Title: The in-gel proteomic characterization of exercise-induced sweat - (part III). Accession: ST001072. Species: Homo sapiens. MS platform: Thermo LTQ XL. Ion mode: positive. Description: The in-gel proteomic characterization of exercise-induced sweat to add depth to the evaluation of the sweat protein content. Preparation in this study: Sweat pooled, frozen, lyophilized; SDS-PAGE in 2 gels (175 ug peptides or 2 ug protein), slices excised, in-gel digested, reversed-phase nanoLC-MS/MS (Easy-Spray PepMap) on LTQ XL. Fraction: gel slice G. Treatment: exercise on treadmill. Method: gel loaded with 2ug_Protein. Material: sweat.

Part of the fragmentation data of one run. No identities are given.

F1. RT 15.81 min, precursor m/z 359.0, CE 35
341.1 <100>
270.0 <26>
269.0 <16>
329.3 <14>
350.6 <14>
271.0 <9>
327.1 <9>
268.2 <7>
342.1 <7>
340.1 <7>
358.7 <6>
287.9 <5>
323.0 <4>
349.6 <4>
265.0 <4>
337.8 <3>
343.1 <3>
286.9 <3>
267.1 <3>
330.0 <3>
351.5 <3>
175.2 <2>
288.9 <2>

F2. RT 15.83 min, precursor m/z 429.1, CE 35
341.0 <100>
293.1 <30>
315.0 <12>
411.1 <9>
358.8 <8>
335.0 <5>
319.0 <4>
410.3 <4>
358.0 <4>
420.4 <2>
419.5 <2>

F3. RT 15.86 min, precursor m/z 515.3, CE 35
498.4 <100>
257.1 <64>
481.5 <56>
175.0 <45>
480.4 <40>
242.1 <35>
497.4 <35>
341.2 <19>
274.1 <16>
385.4 <10>
367.2 <10>
225.2 <10>
368.3 <10>
271.3 <9>
420.7 <8>
158.1 <8>
506.5 <8>
214.2 <8>
505.6 <8>
496.6 <7>
402.3 <7>
382.3 <6>
473.3 <6>
324.3 <5>
463.3 <5>
325.3 <5>
224.4 <4>
479.4 <4>

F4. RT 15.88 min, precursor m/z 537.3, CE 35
519.3 <100>
477.3 <43>
381.2 <21>
520.2 <6>
443.0 <3>
282.1 <3>
527.6 <2>
493.3 <2>
518.1 <2>
422.8 <2>
478.3 <2>

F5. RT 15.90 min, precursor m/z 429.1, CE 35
341.1 <100>
293.1 <32>
315.0 <12>
358.7 <11>
411.1 <9>
319.0 <5>
334.9 <4>
410.4 <4>
419.2 <2>

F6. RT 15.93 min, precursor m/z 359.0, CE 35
341.1 <100>
270.0 <29>
269.0 <24>
340.4 <19>
350.0 <15>
327.0 <13>
342.2 <10>
329.2 <10>
350.7 <9>
271.0 <9>
268.1 <8>
359.0 <7>
287.0 <7>
287.9 <5>
343.1 <5>
329.9 <5>
323.2 <4>
265.0 <4>
175.1 <3>
338.0 <2>
267.0 <2>
331.1 <2>

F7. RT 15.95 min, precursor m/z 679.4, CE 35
662.4 <100>
661.2 <33>
497.4 <30>
645.5 <20>
226.2 <19>
619.4 <17>
584.9 <13>
523.3 <13>
669.9 <12>
565.0 <12>
272.1 <11>
463.4 <8>
505.5 <8>
659.5 <7>
487.3 <7>
522.3 <7>
394.2 <6>
660.5 <6>
658.7 <5>
630.6 <4>
668.5 <4>
543.1 <4>
462.7 <4>
212.2 <4>
366.4 <4>
617.5 <4>
647.1 <4>
635.3 <4>

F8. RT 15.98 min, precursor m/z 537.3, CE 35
519.3 <100>
477.3 <40>
381.2 <20>
520.3 <5>
442.9 <2>
478.4 <2>

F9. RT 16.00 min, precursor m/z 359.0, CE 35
341.0 <100>
270.0 <24>
269.0 <13>
350.1 <13>
329.4 <12>
358.8 <8>
271.0 <8>
342.2 <8>
327.0 <8>
350.7 <6>
268.1 <6>
287.9 <4>
265.0 <3>
337.9 <3>
287.0 <3>
175.1 <3>
267.2 <2>
343.0 <2>
322.8 <2>
258.2 <2>
344.9 <2>

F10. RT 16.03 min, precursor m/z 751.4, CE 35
623.4 <100>
733.4 <13>
637.2 <4>
605.6 <3>
687.6 <3>
520.4 <2>

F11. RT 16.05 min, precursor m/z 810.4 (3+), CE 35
790.2 <100>
796.2 <97>
799.0 <48>
791.8 <36>
792.6 <21>
696.1 <18>
798.3 <13>
890.7 <12>
606.4 <11>
784.4 <9>
716.8 <8>
791.1 <6>
882.1 <6>
695.4 <6>
745.7 <6>
1078.9 <6>
789.0 <6>
713.7 <5>
713.0 <5>
785.8 <5>
673.9 <5>
783.6 <5>
779.9 <5>
715.7 <5>
753.0 <4>
891.6 <4>
781.1 <4>
1087.5 <4>

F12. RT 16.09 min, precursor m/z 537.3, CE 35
519.3 <100>
477.4 <39>
381.3 <20>
476.8 <6>
520.3 <6>
527.6 <2>
478.4 <2>

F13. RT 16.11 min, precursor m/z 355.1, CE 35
267.0 <100>
284.9 <14>
337.1 <4>
339.1 <4>

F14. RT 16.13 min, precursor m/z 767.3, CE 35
653.4 <100>
749.4 <92>
748.4 <25>
639.4 <17>
630.9 <14>
750.4 <14>
536.4 <13>
745.2 <13>
468.4 <11>
411.3 <10>
757.6 <9>
706.4 <9>
539.3 <9>
707.6 <8>
652.4 <7>
703.5 <7>
730.9 <6>
737.1 <6>
751.9 <6>
592.5 <6>
621.5 <6>
709.6 <6>
732.5 <5>
740.2 <5>
723.0 <5>
702.5 <5>
668.6 <5>
747.0 <5>

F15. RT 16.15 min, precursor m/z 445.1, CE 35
427.0 <100>
429.0 <65>
317.2 <24>
435.3 <23>
341.2 <22>
436.2 <19>
426.1 <18>
351.0 <17>
309.1 <16>
331.1 <15>
428.0 <15>
434.3 <7>
415.0 <7>
445.0 <6>
398.6 <6>
387.5 <5>
316.4 <5>
371.5 <5>
369.1 <5>
429.9 <5>
421.5 <4>
380.9 <4>
386.4 <4>
415.8 <4>
330.5 <4>
354.0 <4>
358.8 <4>
385.3 <3>

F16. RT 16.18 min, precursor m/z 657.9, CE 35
597.4 <100>
639.4 <92>
640.3 <54>
559.4 <48>
543.0 <44>
625.1 <40>
648.1 <40>
537.4 <30>
626.0 <30>
474.4 <29>
475.3 <28>
561.4 <26>
648.9 <20>
637.1 <20>
644.9 <18>
594.5 <18>
646.5 <18>
635.7 <18>
613.4 <16>
627.1 <16>
641.7 <15>
638.5 <15>
643.0 <15>
645.8 <14>
593.8 <14>
624.2 <13>
649.8 <12>
600.2 <12>

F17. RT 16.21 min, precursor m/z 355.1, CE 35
267.0 <100>
284.9 <15>
337.0 <4>
339.2 <4>

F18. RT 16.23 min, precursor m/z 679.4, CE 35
662.4 <100>
497.4 <22>
645.4 <18>
661.0 <18>
226.2 <17>
463.3 <11>
619.4 <10>
523.4 <9>
565.0 <9>
584.8 <9>
394.2 <7>
272.3 <7>
480.5 <7>
487.5 <6>
522.4 <5>
670.2 <5>
669.4 <5>
505.5 <4>
643.0 <4>
212.1 <4>
664.6 <3>
618.8 <3>
543.0 <3>
617.3 <3>
255.2 <3>
366.4 <3>
548.4 <3>
633.2 <3>

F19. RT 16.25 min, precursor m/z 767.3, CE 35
653.4 <100>
749.6 <79>
748.7 <44>
652.5 <19>
468.4 <16>
639.6 <14>
536.5 <13>
411.3 <12>
703.5 <10>
736.2 <9>
757.9 <9>
706.4 <7>
747.5 <7>
592.5 <7>
671.2 <7>
539.4 <7>
451.3 <7>
750.6 <6>
672.7 <6>
568.3 <6>
731.5 <6>
638.6 <5>
737.1 <5>
746.3 <5>
744.6 <5>
631.1 <5>
752.4 <5>
741.9 <5>

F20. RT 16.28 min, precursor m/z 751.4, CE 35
623.5 <100>
733.5 <12>
687.5 <5>
605.5 <5>
637.2 <4>
732.6 <3>

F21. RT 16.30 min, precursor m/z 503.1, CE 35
281.1 <100>
485.2 <39>
484.5 <32>
415.1 <24>
494.0 <22>
493.2 <17>
341.1 <13>
408.9 <13>
298.8 <12>
389.0 <10>
481.1 <9>
486.4 <9>
374.1 <7>
221.1 <7>
491.9 <7>
475.6 <7>
494.8 <7>
393.3 <6>
472.2 <6>
488.5 <6>
473.4 <5>
426.8 <4>
265.1 <4>
467.0 <4>
483.3 <4>
410.0 <4>
390.2 <4>
446.2 <4>

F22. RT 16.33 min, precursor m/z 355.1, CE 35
266.9 <100>
284.9 <17>
339.1 <5>
337.1 <5>

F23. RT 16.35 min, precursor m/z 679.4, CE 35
662.5 <100>
661.8 <35>
497.5 <28>
645.4 <27>
226.2 <20>
619.4 <16>
660.8 <16>
463.3 <14>
523.4 <13>
394.3 <10>
505.3 <8>
272.3 <8>
564.9 <8>
670.0 <8>
584.9 <7>
487.5 <7>
480.4 <6>
617.4 <6>
522.4 <5>
212.1 <4>
659.3 <4>
644.8 <4>
437.4 <4>
633.5 <3>
254.2 <3>
634.6 <3>
582.4 <3>
601.3 <3>

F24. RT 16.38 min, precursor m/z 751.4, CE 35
623.4 <100>
733.5 <11>
732.7 <6>
605.5 <5>
637.1 <4>
687.6 <4>
734.6 <2>

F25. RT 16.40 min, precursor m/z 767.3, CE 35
749.6 <100>
653.5 <99>
652.9 <56>
748.7 <52>
639.5 <27>
536.5 <19>
703.2 <18>
746.6 <17>
411.3 <13>
468.2 <12>
706.4 <11>
707.4 <11>
539.4 <10>
745.7 <10>
755.0 <9>
750.4 <9>
756.0 <9>
730.6 <9>
735.6 <9>
731.5 <8>
744.4 <8>
671.2 <8>
758.1 <7>
732.5 <7>
739.2 <7>
747.5 <7>
638.3 <7>
736.7 <7>

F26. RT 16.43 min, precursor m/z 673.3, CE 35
559.5 <100>
655.3 <88>
613.3 <41>
558.8 <30>
654.4 <30>
487.3 <29>
651.4 <16>
640.5 <16>
663.4 <15>
650.6 <15>
662.5 <15>
664.1 <14>
491.3 <14>
656.3 <13>
469.3 <13>
578.9 <13>
636.5 <13>
645.7 <12>
637.4 <11>
641.4 <10>
660.7 <9>
657.3 <9>
643.4 <9>
537.0 <8>
635.4 <8>
515.5 <7>
501.4 <7>
653.4 <7>

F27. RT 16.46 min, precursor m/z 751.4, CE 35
623.4 <100>
733.6 <10>
732.9 <5>
687.6 <4>
605.5 <4>
637.1 <3>
729.2 <3>

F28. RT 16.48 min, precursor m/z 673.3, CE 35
559.4 <100>
655.4 <60>
654.6 <49>
613.4 <48>
558.7 <32>
651.1 <24>
487.4 <18>
579.0 <17>
656.2 <17>
637.0 <14>
491.3 <13>
657.2 <11>
642.7 <11>
664.3 <11>
663.5 <10>
645.9 <10>
469.4 <10>
661.4 <9>
653.1 <9>
630.6 <9>
343.4 <9>
575.3 <9>
640.5 <8>
629.6 <8>
660.5 <7>
643.8 <7>
652.2 <7>
577.1 <7>

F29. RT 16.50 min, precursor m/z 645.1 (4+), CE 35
613.1 <100>
627.5 <59>
626.5 <58>
634.4 <46>
866.3 <41>
636.0 <34>
416.4 <27>
559.4 <23>
610.5 <21>
530.6 <20>
580.8 <20>
830.6 <20>
631.8 <17>
625.6 <16>
821.5 <15>
392.4 <15>
635.3 <15>
629.5 <15>
605.5 <14>
609.5 <13>
600.0 <12>
820.6 <12>
630.3 <12>
402.5 <11>
418.5 <11>
449.4 <11>
551.0 <11>
587.1 <11>

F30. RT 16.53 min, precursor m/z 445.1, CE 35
427.2 <100>
429.1 <63>
317.2 <56>
426.4 <44>
435.6 <37>
428.3 <30>
436.3 <29>
331.2 <28>
350.9 <18>
341.0 <17>
434.5 <16>
309.1 <15>
362.4 <12>
388.2 <9>
415.3 <7>
402.1 <7>
401.3 <7>
385.4 <7>
425.2 <7>
293.0 <7>
422.2 <6>
413.1 <6>
409.4 <5>
392.5 <5>
316.3 <5>
414.2 <5>
410.4 <5>
371.9 <5>

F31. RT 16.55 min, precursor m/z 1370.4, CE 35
1343.9 <100>
1351.3 <68>
1352.9 <66>
1339.8 <48>
1341.0 <37>
1338.7 <33>
1353.7 <32>
1348.3 <31>
1331.1 <30>
1349.1 <27>
1335.3 <24>
1326.1 <23>
1255.3 <23>
1324.2 <21>
1346.6 <20>
1318.9 <20>
1317.8 <18>
1341.9 <17>
1233.8 <17>
1205.0 <16>
1323.3 <16>
1109.2 <15>
1352.2 <15>
1054.7 <13>
1305.6 <13>
1307.7 <13>
1344.6 <13>
1146.0 <12>

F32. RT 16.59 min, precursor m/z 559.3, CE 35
499.3 <100>
440.3 <14>
541.3 <10>
517.4 <10>
464.9 <8>
542.2 <5>
479.2 <5>
445.0 <5>
540.6 <4>
428.2 <3>
549.6 <3>
524.4 <3>
539.3 <3>
219.1 <3>
550.5 <3>
303.2 <3>
521.3 <3>
258.1 <2>
318.3 <2>

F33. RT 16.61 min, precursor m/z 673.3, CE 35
655.3 <100>
559.4 <94>
613.2 <52>
654.5 <41>
487.3 <32>
558.7 <30>
663.3 <27>
637.4 <20>
656.4 <16>
578.9 <15>
491.4 <14>
660.5 <12>
553.4 <12>
638.4 <12>
664.2 <12>
650.3 <11>
544.3 <10>
609.4 <10>
616.6 <9>
594.3 <9>
537.1 <8>
628.0 <8>
630.0 <8>
469.2 <8>
659.6 <8>
653.5 <7>
643.4 <7>
499.4 <7>

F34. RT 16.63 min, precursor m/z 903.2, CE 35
884.8 <100>
789.7 <93>
885.6 <93>
788.8 <57>
866.6 <24>
845.5 <17>
883.3 <17>
767.3 <17>
872.7 <15>
882.4 <14>
788.1 <14>
829.5 <14>
860.3 <13>
775.6 <10>
774.6 <10>
806.3 <9>
879.6 <9>
766.3 <9>
875.7 <9>
889.3 <9>
886.6 <9>
848.5 <9>
876.7 <9>
888.3 <9>
842.7 <8>
863.4 <8>
807.3 <8>
867.4 <8>

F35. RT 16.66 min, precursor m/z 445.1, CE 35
426.9 <100>
429.0 <66>
317.2 <58>
435.6 <31>
428.0 <19>
331.0 <16>
436.4 <16>
350.9 <13>
341.0 <13>
309.1 <11>
425.4 <9>
362.6 <9>
408.9 <7>
371.8 <7>
402.1 <7>
362.0 <6>
380.9 <6>
330.0 <5>
437.3 <5>
400.1 <5>
445.0 <5>
385.3 <5>
415.1 <5>
378.6 <5>
356.2 <4>
359.2 <4>
418.3 <4>
398.9 <4>

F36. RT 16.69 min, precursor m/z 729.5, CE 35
711.6 <100>
601.5 <92>
526.4 <43>
583.4 <31>
530.5 <27>
710.8 <21>
712.5 <17>
431.5 <15>
565.5 <12>
693.5 <12>
615.0 <9>
508.5 <9>
299.1 <7>
498.4 <6>
600.4 <6>
413.4 <5>
398.2 <5>
356.3 <5>
716.7 <5>
370.3 <5>
427.4 <4>
699.0 <4>
327.1 <4>
669.3 <4>
374.2 <4>
555.5 <4>
707.7 <3>
281.2 <3>

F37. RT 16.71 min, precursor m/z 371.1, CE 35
355.1 <100>
353.0 <14>
340.4 <4>
282.2 <4>
362.0 <3>
352.3 <3>
129.2 <3>
258.9 <3>
239.0 <2>
147.0 <2>
283.2 <2>

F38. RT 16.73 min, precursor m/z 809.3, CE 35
790.6 <100>
695.3 <81>
791.5 <71>
744.6 <30>
694.5 <25>
795.7 <25>
772.2 <24>
789.4 <21>
785.4 <21>
787.8 <19>
773.3 <18>
795.0 <17>
745.6 <16>
673.4 <16>
765.5 <15>
680.5 <15>
764.8 <15>
748.4 <12>
714.8 <12>
783.2 <12>
768.6 <12>
792.4 <11>
539.4 <11>
786.8 <11>
800.4 <10>
662.3 <9>
749.4 <9>
752.0 <9>

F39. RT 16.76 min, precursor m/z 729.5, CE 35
601.4 <100>
711.5 <96>
526.4 <43>
583.4 <27>
530.5 <20>
431.4 <16>
712.6 <15>
413.4 <9>
565.5 <8>
693.5 <8>
498.4 <6>
299.1 <6>
356.3 <5>
508.4 <5>
718.9 <5>
374.2 <4>
615.6 <4>
614.9 <4>
370.3 <4>
327.1 <4>
710.2 <4>
699.3 <4>
555.4 <4>
398.3 <4>
512.5 <4>
427.3 <4>
529.9 <4>
707.8 <3>

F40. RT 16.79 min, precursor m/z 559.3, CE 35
499.4 <100>
440.3 <16>
541.2 <11>
517.3 <9>
445.0 <7>
479.2 <6>
542.2 <5>
465.0 <5>
428.3 <4>
524.4 <4>
549.7 <4>
303.2 <3>
219.1 <3>
539.3 <2>
318.2 <2>
540.4 <2>
481.4 <2>

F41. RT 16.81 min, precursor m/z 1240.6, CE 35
1222.6 <100>
1112.6 <36>
1094.5 <32>
1205.7 <15>
1196.5 <15>
1204.6 <15>
1076.5 <14>
969.6 <13>
1211.5 <11>
1149.8 <11>
1221.7 <10>
806.6 <9>
1066.6 <7>
1065.9 <6>
531.4 <5>
1003.5 <5>
1223.5 <5>
1186.7 <5>
1181.1 <5>
1195.3 <4>
951.5 <4>
1112.0 <4>
1187.6 <4>
632.6 <4>
1219.0 <4>
841.5 <4>
823.5 <4>
788.4 <4>

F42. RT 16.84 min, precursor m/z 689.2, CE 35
575.3 <100>
671.4 <35>
670.5 <24>
629.4 <21>
672.4 <17>
628.6 <7>
679.7 <7>
654.4 <6>
515.4 <5>
652.5 <4>
658.2 <4>
653.4 <4>
542.3 <4>
669.7 <4>
560.4 <4>
553.3 <3>
414.3 <3>
403.4 <3>
461.3 <3>
561.3 <3>
368.2 <3>
659.7 <3>
666.9 <3>
646.5 <3>
543.4 <2>
627.7 <2>
673.3 <2>
525.3 <2>

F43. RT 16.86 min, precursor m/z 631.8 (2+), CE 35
622.8 <100>
613.8 <43>
614.4 <42>
612.9 <33>
536.9 <30>
622.0 <26>
567.9 <24>
1116.6 <20>
559.0 <20>
609.7 <18>
517.1 <17>
544.9 <15>
623.5 <14>
503.3 <13>
604.5 <11>
607.8 <11>
616.6 <11>
587.0 <10>
586.3 <10>
600.4 <9>
538.0 <8>
606.2 <8>
620.8 <8>
611.7 <8>
615.6 <8>
496.3 <8>
595.3 <7>
603.4 <7>

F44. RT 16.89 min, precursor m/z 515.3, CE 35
498.4 <100>
257.1 <65>
481.4 <62>
175.1 <50>
480.3 <48>
242.1 <44>
497.5 <27>
341.2 <20>
274.2 <18>
225.0 <16>
367.3 <11>
368.3 <11>
271.2 <10>
385.3 <10>
158.1 <9>
382.2 <8>
214.2 <7>
324.3 <6>
463.4 <6>
402.3 <6>
208.1 <5>
473.3 <4>
325.3 <4>
420.4 <4>
323.1 <3>
469.4 <3>
157.2 <3>
169.2 <3>

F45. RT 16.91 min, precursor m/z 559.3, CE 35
499.4 <100>
440.3 <16>
541.3 <9>
517.3 <8>
479.4 <7>
219.1 <5>
542.2 <5>
540.7 <5>
464.9 <5>
444.9 <5>
524.3 <4>
539.2 <3>
549.7 <3>
428.3 <3>
303.1 <3>
521.1 <2>
550.6 <2>

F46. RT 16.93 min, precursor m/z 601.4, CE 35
583.4 <100>
431.3 <56>
592.2 <33>
370.2 <24>
566.5 <23>
565.3 <21>
299.1 <20>
487.0 <19>
398.3 <18>
541.4 <16>
582.4 <16>
427.2 <15>
437.4 <14>
455.4 <13>
353.2 <13>
564.4 <12>
581.3 <11>
374.4 <11>
584.4 <10>
204.1 <9>
473.5 <9>
472.4 <9>
591.0 <9>
356.3 <8>
317.4 <7>
579.0 <7>
186.2 <6>
285.2 <6>

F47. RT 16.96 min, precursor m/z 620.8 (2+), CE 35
969.5 <100>
602.3 <99>
806.5 <94>
603.2 <73>
485.3 <64>
611.8 <53>
719.4 <42>
541.8 <30>
433.0 <28>
611.0 <20>
527.1 <17>
531.3 <17>
600.3 <15>
585.4 <14>
951.6 <14>
546.8 <12>
584.3 <12>
452.4 <12>
570.4 <11>
788.4 <10>
345.2 <10>
560.5 <9>
557.5 <9>
533.1 <9>
424.3 <9>
598.9 <9>
970.6 <9>
272.3 <9>

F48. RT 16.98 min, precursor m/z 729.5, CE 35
711.5 <100>
601.5 <100>
526.4 <45>
583.4 <29>
530.5 <27>
710.7 <20>
712.5 <18>
431.4 <18>
565.4 <11>
615.2 <11>
600.6 <9>
693.5 <8>
299.1 <8>
413.4 <8>
508.4 <7>
398.2 <6>
374.3 <6>
716.6 <5>
685.6 <5>
356.4 <5>
714.2 <5>
669.2 <5>
498.5 <4>
698.9 <4>
694.6 <4>
427.2 <4>
370.4 <4>
720.1 <3>

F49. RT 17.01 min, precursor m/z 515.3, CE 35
498.3 <100>
257.1 <68>
481.4 <61>
175.2 <50>
480.4 <46>
242.1 <43>
497.3 <26>
341.2 <22>
274.2 <18>
225.0 <15>
367.3 <11>
368.3 <10>
271.2 <10>
385.3 <10>
158.1 <9>
382.3 <7>
214.1 <7>
463.3 <6>
402.4 <5>
325.2 <5>
473.3 <5>
324.2 <5>
208.2 <4>
420.4 <4>
323.3 <3>
169.2 <3>
306.2 <3>
157.1 <2>

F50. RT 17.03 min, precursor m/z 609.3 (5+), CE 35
593.0 <100>
597.5 <80>
600.8 <58>
790.4 <57>
752.3 <40>
599.7 <35>
632.5 <33>
593.8 <24>
482.4 <19>
458.3 <18>
598.7 <18>
546.7 <18>
590.5 <17>
564.4 <16>
591.4 <15>
506.1 <14>
588.6 <12>
514.8 <11>
596.8 <10>
686.2 <10>
594.9 <9>
707.3 <9>
728.5 <8>
229.7 <8>
822.0 <8>
722.7 <8>
633.6 <7>
545.3 <7>

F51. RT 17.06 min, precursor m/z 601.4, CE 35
583.5 <100>
431.3 <62>
592.2 <27>
370.3 <27>
582.6 <25>
398.3 <23>
541.3 <23>
566.4 <22>
565.3 <22>
299.1 <20>
486.9 <20>
437.3 <19>
427.2 <17>
578.6 <16>
473.3 <14>
374.3 <14>
353.3 <14>
591.4 <13>
564.3 <11>
455.3 <11>
579.6 <10>
204.2 <9>
317.3 <9>
410.3 <9>
356.2 <8>
530.4 <7>
339.3 <7>
581.6 <7>
